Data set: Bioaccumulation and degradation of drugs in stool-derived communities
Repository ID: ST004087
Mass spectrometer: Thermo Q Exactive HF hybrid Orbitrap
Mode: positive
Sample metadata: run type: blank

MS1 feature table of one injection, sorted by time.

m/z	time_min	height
206.7214	0.03	3.3e3
206.7208	0.08	3.2e3
206.7211	0.15	2.8e3
118.4545	0.19	3.1e3
206.7221	0.21	3.7e3
206.7215	0.29	3.8e3
314.8498	0.34	6.9e5
462.7270	0.34	6.9e5
100.1124	0.34	6.6e5
368.7933	0.34	6.5e5
141.9896	0.34	5.7e5
212.0740	0.34	5.1e5
114.9565	0.34	4.7e5
96.9616	0.34	4.4e5
163.9906	0.34	3.7e5
130.0499	0.34	3.0e5
118.9676	0.34	2.2e5
116.9721	0.34	7.8e5
130.9665	0.34	7.5e5
95.9738	0.34	7.1e5
199.9753	0.34	5.1e5
112.9562	0.34	5.0e5
147.1127	0.34	4.9e5
210.0585	0.34	4.7e5
133.1053	0.34	4.5e5
185.9832	0.34	4.4e5
177.9798	0.34	4.3e5
202.1227	0.34	4.3e5
143.9810	0.34	4.0e5
98.9618	0.34	4.0e5
70.0656	0.34	3.6e5
120.0657	0.34	3.4e5
96.9722	0.34	3.2e5
136.0619	0.34	2.9e5
192.1383	0.34	1.8e5
433.8192	0.35	6.5e5
377.8293	0.35	4.9e5
400.8453	0.35	4.6e5
207.1242	0.35	4.3e5
158.1540	0.35	4.0e5
174.9534	0.35	2.6e5
201.9911	0.36	6.2e5
196.0481	0.36	4.6e5
120.0810	0.36	4.2e5
125.9723	0.36	3.7e5
130.0865	0.36	3.6e5
218.1540	0.36	2.9e5
116.1436	0.36	7.5e5
137.0000	0.36	6.7e5
602.4275	0.37	7.4e5
165.1274	0.38	8.1e5
360.2743	0.38	8.0e5
442.3165	0.38	7.5e5
532.3123	0.38	7.3e5
414.2849	0.38	6.4e5
416.3009	0.39	8.2e5
444.2586	0.39	8.2e5
548.3063	0.39	7.5e5
341.2692	0.39	6.5e5
234.1700	0.40	8.3e5
175.1190	0.40	7.5e5
248.1856	0.40	7.4e5
279.1591	0.40	6.3e5
235.1326	0.41	6.3e5
338.1808	0.42	8.2e5
476.2495	0.42	7.8e5
311.1488	0.42	7.4e5
341.1578	0.42	7.0e5
345.2269	0.42	7.8e5
496.3121	0.42	7.5e5
217.1070	0.42	7.2e5
130.0864	0.42	6.0e5
135.1016	0.43	8.3e5
250.1649	0.43	8.3e5
456.2805	0.43	7.3e5
407.8245	0.43	8.0e5
327.9184	0.43	6.7e5
332.9109	0.43	6.7e5
220.1543	0.43	5.9e5
410.2749	0.43	5.7e5
111.0919	0.44	5.2e5
385.2454	0.45	2.5e5
369.1889	0.45	2.5e5
199.9753	0.45	4.0e5
226.0168	0.46	7.8e5
371.9463	0.46	6.8e5
150.0583	0.46	4.2e5
106.0501	0.46	2.6e5
242.0224	0.46	2.1e5
357.1310	0.46	1.9e5
267.0427	0.47	6.4e5
105.9541	0.47	4.7e5
259.0166	0.47	4.6e5
175.1190	0.47	4.6e5
147.1129	0.47	3.9e5
199.0005	0.47	3.7e5
186.1489	0.47	1.9e5
147.9837	0.48	4.6e5
64.0163	0.48	3.0e5
196.0168	0.48	2.6e5
145.9793	0.48	2.0e5
130.0976	0.48	2.0e5
115.0949	0.48	1.4e5
228.0074	0.48	4.0e5
216.0952	0.48	1.7e5
258.1337	0.48	1.3e5
253.0270	0.49	3.6e5
313.9286	0.49	2.4e5
183.9850	0.50	4.6e5
209.9460	0.50	3.7e5
357.9307	0.50	3.0e5
197.0009	0.50	2.5e5
196.0480	0.50	2.0e5
144.9757	0.50	2.0e5
144.9884	0.51	1.7e5
182.9974	0.51	1.5e5
182.9762	0.52	5.3e5
227.0915	0.52	2.2e5
205.0171	0.52	2.0e5
111.5218	0.52	1.8e5
318.9077	0.52	1.8e5
68.9942	0.52	1.7e5
222.0164	0.52	1.4e5
99.0140	0.52	4.6e5
236.1493	0.52	2.8e5
312.0529	0.52	2.7e5
120.0257	0.52	2.4e5
107.5176	0.52	2.1e5
90.5074	0.52	1.9e5
182.9621	0.52	1.7e5
314.8497	0.52	1.6e5
110.5187	0.52	1.4e5
112.0181	0.53	6.6e5
292.1390	0.53	2.5e5
171.0652	0.53	2.4e5
317.1957	0.53	1.1e5
360.9304	0.54	8.2e5
172.0055	0.54	5.5e5
212.0369	0.54	5.0e5
325.0481	0.54	4.5e5
261.0058	0.54	2.3e5
501.8817	0.54	2.2e5
111.9846	0.54	2.0e5
239.0113	0.54	2.0e5
197.9849	0.54	1.9e5
155.9937	0.54	1.7e5
98.9619	0.54	1.5e5
449.8142	0.54	1.5e5
277.1646	0.54	1.4e5
113.0170	0.54	1.3e5
310.2222	0.54	1.2e5
401.9569	0.54	2.8e5
116.0821	0.54	2.5e5
183.0005	0.54	2.2e5
284.0214	0.54	1.5e5
167.0896	0.54	1.5e5
309.8952	0.54	1.4e5
190.9783	0.54	1.2e5
190.1186	0.55	6.6e5
429.9518	0.55	2.4e5
121.9663	0.56	4.2e5
148.0604	0.56	3.9e5
145.9544	0.56	3.8e5
99.5125	0.56	3.7e5
239.1489	0.56	3.4e5
333.1919	0.56	3.3e5
161.9696	0.56	3.0e5
336.8027	0.56	2.9e5
125.9724	0.56	2.9e5
137.9878	0.56	2.5e5
212.1005	0.56	2.5e5
202.9959	0.56	2.5e5
259.1389	0.56	2.4e5
108.5177	0.56	2.3e5
123.9645	0.56	1.9e5
233.1383	0.56	1.9e5
141.9518	0.56	1.8e5
98.0139	0.56	1.5e5
158.9723	0.56	1.4e5
258.1101	0.56	1.4e5
141.9894	0.56	1.2e5
145.0140	0.56	1.2e5
82.2279	0.56	1.0e5
97.5147	0.57	4.5e5
111.9686	0.57	3.9e5
160.9727	0.57	2.4e5
170.1174	0.57	2.3e5
464.7227	0.57	2.2e5
187.9847	0.57	1.8e5
100.5102	0.57	1.8e5
96.9616	0.57	1.8e5
271.0943	0.57	1.7e5
264.8730	0.57	1.5e5
77.0394	0.57	1.5e5
336.2380	0.57	1.3e5
156.9907	0.57	1.3e5
263.0576	0.57	1.1e5
295.1520	0.57	1.1e5
336.3106	0.57	1.0e5
355.0409	0.57	1.0e5
110.5220	0.57	7.2e5
341.9237	0.57	3.9e5
196.9566	0.57	3.1e5
175.9827	0.57	2.0e5
224.9883	0.57	1.6e5
215.0875	0.57	1.3e5
115.0868	0.57	1.3e5
120.0479	0.58	2.2e5
304.9022	0.58	1.3e5
157.0060	0.58	1.1e5
157.0352	0.59	4.8e5
365.9027	0.59	3.6e5
61.0112	0.59	1.5e5
163.9906	0.59	1.3e5
141.9276	0.59	1.1e5
139.9987	0.59	3.3e5
256.1754	0.59	2.3e5
354.9320	0.59	2.2e5
63.9983	0.59	2.0e5
324.8763	0.59	1.3e5
256.0267	0.60	3.8e5
80.0210	0.60	3.4e5
398.0944	0.60	2.5e5
217.9772	0.60	2.3e5
300.9205	0.60	2.3e5
182.9975	0.60	2.0e5
195.9934	0.60	1.0e5
182.0222	0.61	1.9e5
345.9307	0.61	1.8e5
160.9693	0.61	1.1e5
355.8762	0.61	4.1e5
109.5218	0.61	2.9e5
183.0324	0.61	2.6e5
400.8221	0.61	1.2e5
277.8602	0.61	9.7e4
109.5241	0.61	9.4e4
112.0759	0.61	8.5e4
136.1121	0.62	4.6e5
264.1442	0.62	3.5e5
342.0634	0.62	1.5e5
101.0964	0.62	1.3e5
222.0163	0.62	1.3e5
214.0312	0.62	1.1e5
139.0502	0.62	1.0e5
115.9796	0.62	9.8e4
300.2017	0.63	3.3e5
403.8286	0.63	1.1e5
420.3183	0.63	8.2e4
131.5336	0.63	8.2e4
187.1263	0.63	7.1e4
123.0554	0.63	3.2e5
120.0256	0.63	1.7e5
73.0401	0.63	1.2e5
344.2278	0.63	1.1e5
96.9722	0.63	1.1e5
334.9095	0.63	9.4e4
183.6812	0.63	9.0e4
98.0716	0.64	2.9e5
216.0962	0.64	1.6e5
144.9886	0.64	1.3e5
388.2542	0.64	9.7e4
124.0758	0.65	2.7e5
357.8232	0.65	2.1e5
170.9851	0.65	1.9e5
377.8293	0.65	1.5e5
133.0608	0.65	1.4e5
167.1067	0.65	1.2e5
204.9912	0.65	1.1e5
179.0638	0.65	1.1e5
158.0811	0.65	8.1e4
139.9925	0.65	7.8e4
204.1232	0.65	7.0e4
318.8866	0.65	5.1e5
77.9993	0.65	2.3e5
187.9807	0.65	1.3e5
507.7491	0.65	9.7e4
460.2694	0.65	8.2e4
155.0815	0.65	8.1e4
437.7960	0.66	1.5e5
130.0976	0.66	1.1e5
503.7537	0.66	1.0e5
302.9156	0.67	3.1e5
182.9698	0.67	2.0e5
404.8163	0.67	1.6e5
304.8917	0.67	1.4e5
196.1576	0.67	1.3e5
208.1080	0.67	1.1e5
334.1862	0.67	1.0e5
200.9722	0.67	9.8e4
363.1720	0.67	9.4e4
300.8973	0.67	8.6e4
189.1234	0.67	8.4e4
159.1573	0.67	7.2e4
242.0110	0.68	1.9e5
409.8202	0.68	1.7e5
395.7955	0.68	1.4e5
197.1673	0.68	9.9e4
213.1485	0.68	9.8e4
332.8600	0.68	9.7e4
372.9780	0.68	8.0e4
308.1705	0.68	6.4e4
99.0137	0.68	2.8e5
143.0815	0.68	1.8e5
181.1627	0.68	1.7e5
77.0394	0.68	1.4e5
185.1146	0.68	1.1e5
211.1442	0.68	9.9e4
536.1655	0.68	9.1e4
201.9759	0.68	8.7e4
184.0177	0.68	7.6e4
158.9489	0.68	7.1e4
199.9753	0.69	7.3e5
182.9774	0.69	4.8e5
196.2194	0.69	1.0e5
154.1226	0.69	7.9e4
125.0598	0.69	7.4e4
388.3421	0.69	6.4e4
199.1330	0.69	6.3e4
155.1179	0.69	5.4e4
320.8843	0.70	2.1e5
194.1176	0.70	1.6e5
114.9672	0.70	1.4e5
241.0018	0.70	1.4e5
231.1230	0.70	1.2e5
191.9622	0.70	1.2e5
208.1543	0.70	1.1e5
276.8968	0.70	8.4e4
299.9126	0.70	4.0e5
183.0323	0.70	2.2e5
237.1961	0.70	2.1e5
183.0006	0.70	1.9e5
478.8225	0.70	1.2e5
280.1623	0.70	8.5e4
153.0110	0.71	9.3e4
358.2012	0.71	8.4e4
244.1906	0.71	8.3e4
214.1490	0.71	8.2e4
126.0744	0.72	2.8e5
111.5220	0.72	1.1e5
228.2323	0.72	9.5e4
170.9610	0.72	8.4e4
239.1640	0.72	8.1e4
98.0967	0.72	6.8e4
147.9773	0.72	5.6e4
331.9162	0.72	1.9e5
250.9724	0.72	1.1e5
178.1227	0.72	9.3e4
396.9028	0.73	2.0e5
331.0772	0.73	1.8e5
396.2931	0.73	1.3e5
131.0816	0.73	9.6e4
143.9623	0.73	8.7e4
230.2479	0.73	8.1e4
271.1666	0.73	6.2e4
182.9696	0.74	1.5e5
234.0971	0.74	1.3e5
220.1696	0.74	1.1e5
163.9649	0.74	1.0e5
127.0754	0.74	9.1e4
348.0300	0.75	1.4e5
60.0813	0.75	7.2e4
99.0140	0.76	3.3e5
384.9463	0.76	2.1e5
424.9773	0.76	1.3e5
504.8806	0.76	1.3e5
169.1223	0.76	8.3e4
187.9807	0.76	6.6e4
269.0218	0.77	2.3e5
103.0504	0.77	1.1e5
146.0812	0.77	9.0e4
110.5220	0.77	5.5e5
227.9954	0.77	2.1e5
249.1961	0.77	1.1e5
215.9799	0.77	1.0e5
108.0446	0.77	1.0e5
211.1327	0.77	9.7e4
254.1610	0.77	8.2e4
156.9907	0.77	7.5e4
92.0373	0.78	4.0e5
429.9691	0.78	1.5e5
139.1118	0.78	9.8e4
565.0596	0.78	9.4e4
267.1718	0.78	7.5e4
114.9663	0.78	7.0e4
125.0962	0.78	7.0e4
73.0846	0.78	6.7e4
140.1070	0.78	6.6e4
326.0483	0.79	4.3e5
423.9775	0.79	2.6e5
242.2841	0.79	2.0e5
402.9568	0.79	1.6e5
668.9607	0.79	1.2e5
117.1469	0.79	1.2e5
290.2688	0.79	1.1e5
234.0575	0.79	1.0e5
131.0704	0.79	9.5e4
330.2640	0.79	8.5e4
258.1102	0.79	8.1e4
123.9645	0.79	8.0e4
117.0910	0.79	8.0e4
